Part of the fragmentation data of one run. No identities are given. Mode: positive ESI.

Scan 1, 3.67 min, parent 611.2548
# Mass, height
611.255, 1.00
609.311, 0.02
594.249, 0.03
593.245, 0.09
552.241, 0.03
551.235, 0.05
519.210, 0.06
497.232, 0.10
481.264, 0.02
418.177, 0.03
417.177, 0.16
277.097, 0.02
249.118, 0.05
229.155, 0.02
201.129, 0.03
187.108, 0.02
182.085, 0.02
164.070, 0.03

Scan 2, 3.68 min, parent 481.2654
# Mass, height
481.266, 1.00
249.118, 0.03

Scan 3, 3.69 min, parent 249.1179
# Mass, height
249.118, 0.34
233.071, 1.00
227.105, 0.52
225.066, 0.11
207.055, 0.81
205.091, 0.33
189.045, 0.95
183.079, 0.33
181.039, 0.24
174.073, 0.12
163.029, 0.75
161.065, 0.63
148.057, 0.09
145.018, 0.92
139.052, 0.36
126.044, 0.14
119.002, 0.17
100.992, 0.37

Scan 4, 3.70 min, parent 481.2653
# Mass, height
481.266, 1.00
249.118, 0.01

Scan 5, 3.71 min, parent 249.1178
# Mass, height
249.117, 0.32
233.071, 0.84
227.104, 0.47
225.065, 0.10
207.056, 0.89
205.092, 0.36
189.045, 1.00
183.079, 0.35
181.039, 0.26
174.073, 0.10
163.028, 0.78
161.066, 0.65
148.057, 0.10
145.017, 0.86
139.052, 0.32
126.045, 0.22
119.002, 0.25
100.992, 0.50

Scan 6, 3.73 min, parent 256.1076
# Mass, height
251.081, 0.26
233.070, 0.47
227.105, 0.18
207.055, 0.40
205.092, 0.27
189.044, 0.77
183.078, 0.52
177.043, 0.22
163.029, 0.52
161.065, 1.00
152.060, 0.21
148.057, 0.21
146.042, 0.40
145.018, 0.72
139.052, 0.82
133.017, 0.20
126.044, 0.20
100.991, 0.26

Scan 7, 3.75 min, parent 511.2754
# Mass, height
511.275, 1.00
509.223, 0.53
452.221, 0.03
451.218, 0.16
393.212, 0.02

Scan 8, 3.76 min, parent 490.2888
# Mass, height
437.238, 1.00
436.225, 0.05
435.223, 0.36
369.209, 0.10
351.197, 0.07
347.124, 0.18
345.147, 0.08
323.203, 0.06
261.100, 0.07
177.113, 0.12
175.097, 0.11
147.066, 0.07
133.086, 0.31
131.071, 0.14
103.076, 0.05
103.040, 0.52
89.060, 0.24
87.045, 0.17

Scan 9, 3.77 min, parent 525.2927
# Mass, height
525.294, 1.00
271.132, 0.01

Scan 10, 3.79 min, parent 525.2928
# Mass, height
525.293, 1.00
271.131, 0.02

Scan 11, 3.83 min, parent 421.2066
# Mass, height
421.207, 1.00
419.227, 0.04
411.142, 0.01
402.206, 0.01
331.175, 0.01
323.087, 0.01
319.140, 0.01
315.171, 0.01
287.148, 0.01
282.153, 0.02
281.151, 0.18
263.143, 0.01
261.132, 0.01
181.097, 0.01
164.072, 0.02
163.088, 0.01
136.076, 0.01

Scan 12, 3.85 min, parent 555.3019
# Mass, height
555.302, 1.00
553.250, 0.29
496.248, 0.01
495.244, 0.06

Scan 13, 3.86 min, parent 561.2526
# Mass, height
561.253, 0.05
558.310, 0.03
548.338, 0.04
547.336, 0.20
293.146, 0.04
265.167, 0.04
221.140, 0.08
177.113, 0.42
175.098, 0.05
134.090, 0.05
133.087, 1.00
131.071, 0.04
89.060, 0.53
87.044, 0.04

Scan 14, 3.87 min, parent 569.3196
# Mass, height
569.319, 1.00
293.145, 0.01

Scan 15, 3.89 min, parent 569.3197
# Mass, height
569.321, 1.00
293.145, 0.01

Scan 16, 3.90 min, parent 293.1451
# Mass, height
293.145, 0.98
277.098, 0.60
271.132, 0.59
251.082, 0.60
249.119, 0.24
233.071, 1.00
207.056, 0.66
205.093, 0.15
196.087, 0.20
189.045, 0.78
183.079, 0.26
181.039, 0.20
174.074, 0.26
163.029, 0.51
161.066, 0.47
145.018, 0.59
139.052, 0.18
100.992, 0.21

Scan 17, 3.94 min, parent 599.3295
# Mass, height
599.330, 1.00
597.277, 0.16
540.275, 0.01
539.272, 0.03

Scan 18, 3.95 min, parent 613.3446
# Mass, height
613.764, 0.02
613.675, 0.03
613.347, 1.00

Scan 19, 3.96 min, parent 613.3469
# Mass, height
613.348, 1.00
315.158, 0.01

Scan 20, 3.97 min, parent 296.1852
# Mass, height
177.114, 0.10
134.090, 0.04
133.087, 0.41
124.079, 0.08
102.068, 0.11
90.064, 0.04
89.060, 1.00
87.045, 0.11
84.082, 0.03
80.055, 0.13
73.029, 0.51
58.044, 0.05

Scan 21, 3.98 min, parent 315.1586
# Mass, height
315.159, 1.00
293.146, 0.42
277.098, 0.52
271.132, 0.18
251.083, 0.46
233.072, 0.81
227.106, 0.11
218.101, 0.18
207.056, 0.51
205.093, 0.14
196.088, 0.19
189.045, 0.54
183.079, 0.20
181.041, 0.12
174.074, 0.17
163.029, 0.32
161.066, 0.30
145.018, 0.35

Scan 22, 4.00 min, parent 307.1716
# Mass, height
182.082, 0.04
166.087, 0.10
165.075, 0.08
164.072, 1.00
152.071, 0.10
139.096, 0.04
138.092, 0.54
137.080, 0.05
136.077, 0.62
126.092, 0.11
124.076, 0.08
83.086, 0.04

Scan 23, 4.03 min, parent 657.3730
# Mass, height
657.805, 0.02
657.715, 0.02
657.373, 1.00

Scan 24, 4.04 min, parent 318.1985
# Mass, height
301.157, 0.38
283.146, 0.22
258.170, 0.16
257.167, 0.78
256.136, 0.13
247.145, 0.44
246.139, 1.00
242.143, 0.12
241.136, 0.12
231.115, 0.30
228.129, 0.13
227.120, 0.17
213.105, 0.12
202.124, 0.14
164.072, 0.13
133.087, 0.13
89.061, 0.30
73.029, 0.14

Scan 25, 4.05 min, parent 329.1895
# Mass, height
301.038, 0.03
287.149, 0.07
243.122, 0.04
221.141, 0.05
217.102, 0.06
188.164, 0.04
178.116, 0.03
177.114, 0.34
173.080, 0.03
144.078, 0.08
134.090, 0.05
133.087, 0.76
132.044, 0.05
90.064, 0.05
89.061, 1.00
87.045, 0.09

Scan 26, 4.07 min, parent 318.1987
# Mass, height
301.158, 0.37
283.148, 0.15
258.170, 0.16
257.167, 0.77
247.145, 0.45
246.139, 1.00
242.142, 0.14
241.137, 0.11
231.115, 0.43
229.133, 0.12
228.129, 0.15
227.120, 0.20
213.106, 0.12
202.123, 0.13
196.101, 0.11
164.072, 0.24
136.077, 0.12
89.061, 0.17

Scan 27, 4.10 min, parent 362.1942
# Mass, height
362.195, 1.00
360.188, 0.05
359.688, 0.17
359.186, 0.07
337.674, 0.05
321.125, 0.03
278.102, 0.02
277.099, 0.05
251.082, 0.04
234.076, 0.03
233.072, 0.09
207.056, 0.05
189.045, 0.05
177.114, 0.04
163.029, 0.03
145.018, 0.04
133.087, 0.07
89.060, 0.08

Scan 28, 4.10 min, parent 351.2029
# Mass, height
349.185, 0.07
347.169, 0.05
331.177, 0.07
303.144, 0.04
287.149, 0.05
221.141, 0.07
217.105, 0.04
207.115, 0.07
199.095, 0.04
177.114, 0.40
144.078, 0.09
134.091, 0.05
133.087, 0.75
131.070, 0.06
90.065, 0.05
89.061, 1.00
87.045, 0.06
73.030, 0.04

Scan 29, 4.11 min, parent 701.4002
# Mass, height
701.846, 0.01
701.755, 0.02
701.401, 1.00

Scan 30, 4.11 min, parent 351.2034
# Mass, height
349.187, 0.08
331.177, 0.06
303.144, 0.05
287.149, 0.06
261.133, 0.04
221.141, 0.06
217.104, 0.06
207.116, 0.05
199.095, 0.04
177.114, 0.42
166.089, 0.04
144.078, 0.08
134.091, 0.07
133.087, 0.74
131.071, 0.06
90.063, 0.05
89.061, 1.00
87.045, 0.06

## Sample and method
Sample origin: Homo sapiens
Mass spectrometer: maXis
Study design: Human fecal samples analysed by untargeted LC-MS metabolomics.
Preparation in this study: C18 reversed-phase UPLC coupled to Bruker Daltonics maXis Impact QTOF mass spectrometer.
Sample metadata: method: C18 reversed-phase UPLC, Bruker maXis Impact QTOF; material: feces
Title: ONR - Human- QTOF
Accession: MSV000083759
